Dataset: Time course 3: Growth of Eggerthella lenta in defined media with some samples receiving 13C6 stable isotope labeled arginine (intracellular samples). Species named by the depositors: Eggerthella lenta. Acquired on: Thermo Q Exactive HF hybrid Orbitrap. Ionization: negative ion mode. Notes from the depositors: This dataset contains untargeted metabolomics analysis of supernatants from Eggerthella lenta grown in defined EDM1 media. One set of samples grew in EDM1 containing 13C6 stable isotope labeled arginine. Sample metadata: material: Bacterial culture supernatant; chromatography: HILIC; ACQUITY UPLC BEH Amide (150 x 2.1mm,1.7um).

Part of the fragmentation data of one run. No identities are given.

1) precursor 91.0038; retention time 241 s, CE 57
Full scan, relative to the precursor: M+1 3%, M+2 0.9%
strong (>30%): 52.3887 83.5324

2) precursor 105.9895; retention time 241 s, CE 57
strong (>30%): 59.9964
medium (5-30%): 105.9891
weak (<5%): 58.5239 67.2710 92.5952

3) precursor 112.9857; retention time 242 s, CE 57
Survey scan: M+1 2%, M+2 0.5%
strong (>30%): 68.9958
medium (5-30%): 112.9856

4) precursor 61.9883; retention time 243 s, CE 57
strong (>30%): 61.9883

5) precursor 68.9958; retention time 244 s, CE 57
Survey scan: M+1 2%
strong (>30%): 68.9958
weak (<5%): 56.0121 56.9447

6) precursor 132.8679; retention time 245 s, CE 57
strong (>30%): 132.8680
weak (<5%): 115.9210

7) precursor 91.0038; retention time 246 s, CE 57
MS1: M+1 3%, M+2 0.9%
strong (>30%): 64.5892

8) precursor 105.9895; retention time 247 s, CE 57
strong (>30%): 59.9965
medium (5-30%): 105.9896
weak (<5%): 59.6303 60.6813 65.4706 83.9799 90.6834 103.4854

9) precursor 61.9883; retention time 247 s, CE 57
strong (>30%): 61.9883

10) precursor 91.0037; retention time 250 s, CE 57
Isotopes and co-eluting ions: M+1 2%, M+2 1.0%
strong (>30%): 52.9900 55.9837 63.0338 63.0617 73.0550 74.0589 78.8977 80.9411 84.0172

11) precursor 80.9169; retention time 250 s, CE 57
strong (>30%): 80.9169

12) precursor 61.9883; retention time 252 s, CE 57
strong (>30%): 61.9883

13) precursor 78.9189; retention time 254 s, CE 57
strong (>30%): 78.9189

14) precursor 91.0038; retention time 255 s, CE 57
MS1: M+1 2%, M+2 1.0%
strong (>30%): 54.5183 60.6098 65.3914 66.6419 68.0782 69.4561

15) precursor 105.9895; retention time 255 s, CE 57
strong (>30%): 59.9964
medium (5-30%): 105.9897
weak (<5%): 52.4704 71.6114 75.5177 79.1186

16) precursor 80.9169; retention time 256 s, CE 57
strong (>30%): 80.9169

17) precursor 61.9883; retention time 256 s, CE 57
strong (>30%): 61.9883

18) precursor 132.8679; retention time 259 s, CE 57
strong (>30%): 132.8679
weak (<5%): 56.0725 69.0259 83.9802

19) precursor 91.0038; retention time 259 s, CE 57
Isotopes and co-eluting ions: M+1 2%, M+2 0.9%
strong (>30%): 55.9428 62.6381 65.2041 70.3738 80.7219

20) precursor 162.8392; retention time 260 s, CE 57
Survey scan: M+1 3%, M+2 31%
strong (>30%): 162.8392
medium (5-30%): 61.9884
weak (<5%): 66.0097 69.0027

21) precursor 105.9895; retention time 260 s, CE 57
strong (>30%): 59.9964
medium (5-30%): 105.9895
weak (<5%): 70.9923

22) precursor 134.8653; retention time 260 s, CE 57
strong (>30%): 134.8654
weak (<5%): 56.9737 96.0827 114.9935

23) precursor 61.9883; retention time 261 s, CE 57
strong (>30%): 61.9883

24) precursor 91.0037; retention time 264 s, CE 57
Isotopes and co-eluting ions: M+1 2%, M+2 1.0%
strong (>30%): 55.7171 83.5256 85.5155

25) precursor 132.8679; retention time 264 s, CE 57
strong (>30%): 132.8679
weak (<5%): 75.1200

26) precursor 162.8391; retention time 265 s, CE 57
strong (>30%): 162.8391
medium (5-30%): 61.9883
weak (<5%): 69.9058

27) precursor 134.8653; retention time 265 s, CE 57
strong (>30%): 134.8654
weak (<5%): 56.0544 75.0086 130.9443 130.9843

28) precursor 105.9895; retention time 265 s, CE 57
strong (>30%): 59.9964
medium (5-30%): 105.9894
weak (<5%): 62.6815 93.5643

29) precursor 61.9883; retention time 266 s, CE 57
strong (>30%): 61.9883

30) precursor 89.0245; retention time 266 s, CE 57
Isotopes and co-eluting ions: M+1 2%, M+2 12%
strong (>30%): 89.0244
medium (5-30%): 75.6293

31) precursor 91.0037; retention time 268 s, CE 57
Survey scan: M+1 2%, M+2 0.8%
strong (>30%): 63.5870 67.1180 73.8381 83.9786

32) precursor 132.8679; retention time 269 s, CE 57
strong (>30%): 132.8679
weak (<5%): 56.8953

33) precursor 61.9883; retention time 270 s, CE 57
strong (>30%): 61.9883

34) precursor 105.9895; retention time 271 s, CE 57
strong (>30%): 59.9964
medium (5-30%): 75.7945 105.9889
weak (<5%): 66.5907 96.0385

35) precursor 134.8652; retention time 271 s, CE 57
strong (>30%): 134.8654
weak (<5%): 54.0094 59.0543 61.9583

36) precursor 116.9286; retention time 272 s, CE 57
strong (>30%): 73.0295 99.9259 116.9285
medium (5-30%): 99.0089
weak (<5%): 100.9260

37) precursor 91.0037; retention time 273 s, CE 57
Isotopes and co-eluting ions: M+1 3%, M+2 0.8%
strong (>30%): 52.0098 54.1067 59.5870 75.7354 76.8507

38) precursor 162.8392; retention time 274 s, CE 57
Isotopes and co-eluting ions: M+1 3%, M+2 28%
strong (>30%): 162.8392
medium (5-30%): 61.9883
weak (<5%): 84.0454 117.1118

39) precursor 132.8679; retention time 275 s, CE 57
strong (>30%): 132.8679
weak (<5%): 98.0580

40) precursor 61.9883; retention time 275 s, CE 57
strong (>30%): 61.9883

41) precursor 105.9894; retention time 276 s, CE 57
strong (>30%): 59.9964
medium (5-30%): 105.9894
weak (<5%): 87.1619 87.5575

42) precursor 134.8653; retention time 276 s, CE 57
strong (>30%): 134.8654
weak (<5%): 134.8340 134.8933

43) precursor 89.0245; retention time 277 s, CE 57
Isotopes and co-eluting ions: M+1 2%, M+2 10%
strong (>30%): 89.0245
medium (5-30%): 72.9618

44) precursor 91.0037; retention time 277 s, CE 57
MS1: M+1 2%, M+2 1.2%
strong (>30%): 50.9243 51.1875

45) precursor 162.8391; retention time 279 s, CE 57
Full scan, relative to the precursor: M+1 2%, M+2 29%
strong (>30%): 162.8392
medium (5-30%): 61.9882
weak (<5%): 63.0145 84.0453

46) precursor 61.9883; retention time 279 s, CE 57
strong (>30%): 61.9883

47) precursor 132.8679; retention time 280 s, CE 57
strong (>30%): 132.8679
weak (<5%): 75.1323 77.9477 111.8115

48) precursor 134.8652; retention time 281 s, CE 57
strong (>30%): 134.8654
weak (<5%): 65.0099 104.8981 109.9419

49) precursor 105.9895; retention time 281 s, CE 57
strong (>30%): 59.9964
medium (5-30%): 105.9896
weak (<5%): 50.2542 53.5723 69.8764 93.1509 95.4377

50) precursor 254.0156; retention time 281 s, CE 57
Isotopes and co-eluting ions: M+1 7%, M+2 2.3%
strong (>30%): 61.9883
medium (5-30%): 217.8506
weak (<5%): 83.9799 83.9861 124.8767 235.9241

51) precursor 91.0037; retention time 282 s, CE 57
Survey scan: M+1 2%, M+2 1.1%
strong (>30%): 62.8154 84.9325

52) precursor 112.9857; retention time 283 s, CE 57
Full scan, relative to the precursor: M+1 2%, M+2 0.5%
strong (>30%): 68.9958
weak (<5%): 112.9857

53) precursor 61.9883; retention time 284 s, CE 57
strong (>30%): 61.9883

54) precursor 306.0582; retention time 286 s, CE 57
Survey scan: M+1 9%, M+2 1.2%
strong (>30%): 61.9883

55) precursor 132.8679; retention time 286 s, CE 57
strong (>30%): 132.8679
weak (<5%): 83.9843

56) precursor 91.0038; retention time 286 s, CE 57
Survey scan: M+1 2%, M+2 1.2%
strong (>30%): 61.0651

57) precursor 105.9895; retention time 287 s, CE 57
strong (>30%): 59.9964
medium (5-30%): 105.9894
weak (<5%): 83.5817

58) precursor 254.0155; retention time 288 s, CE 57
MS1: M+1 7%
strong (>30%): 61.9883
medium (5-30%): 217.8499
weak (<5%): 63.0467 200.8913

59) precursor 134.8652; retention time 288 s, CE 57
strong (>30%): 134.8654
weak (<5%): 92.0256 97.0700 100.9444 104.9141 119.8552

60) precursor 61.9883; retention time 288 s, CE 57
strong (>30%): 61.9883

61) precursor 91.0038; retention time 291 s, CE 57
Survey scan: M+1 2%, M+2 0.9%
strong (>30%): 90.9333 91.0304

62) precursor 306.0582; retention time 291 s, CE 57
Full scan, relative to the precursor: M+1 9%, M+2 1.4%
strong (>30%): 61.9883

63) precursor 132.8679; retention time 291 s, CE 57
strong (>30%): 132.8679
weak (<5%): 63.1802 80.5433 91.9071

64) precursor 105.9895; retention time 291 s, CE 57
strong (>30%): 59.9964
medium (5-30%): 105.9895
weak (<5%): 60.2466 74.8364 94.4058

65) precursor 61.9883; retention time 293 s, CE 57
strong (>30%): 61.9883

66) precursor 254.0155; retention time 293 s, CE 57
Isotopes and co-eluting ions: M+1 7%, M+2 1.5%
strong (>30%): 61.9883
weak (<5%): 217.8503

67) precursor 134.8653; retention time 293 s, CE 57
strong (>30%): 134.8655
weak (<5%): 57.9840

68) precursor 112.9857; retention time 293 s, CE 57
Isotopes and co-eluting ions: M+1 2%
strong (>30%): 68.9958
weak (<5%): 112.9858

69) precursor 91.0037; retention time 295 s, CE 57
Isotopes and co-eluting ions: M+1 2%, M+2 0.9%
strong (>30%): 73.2343 74.2217 82.3499

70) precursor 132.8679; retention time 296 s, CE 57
strong (>30%): 132.8679
weak (<5%): 79.7014

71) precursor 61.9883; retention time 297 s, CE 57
strong (>30%): 61.9883

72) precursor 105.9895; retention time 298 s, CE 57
strong (>30%): 59.9964
medium (5-30%): 105.9892
weak (<5%): 57.7089

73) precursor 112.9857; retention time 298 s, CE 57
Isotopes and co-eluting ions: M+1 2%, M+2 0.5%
strong (>30%): 68.9958
weak (<5%): 112.9857

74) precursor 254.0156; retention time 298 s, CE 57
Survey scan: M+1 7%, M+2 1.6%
strong (>30%): 61.9883
weak (<5%): 217.8511
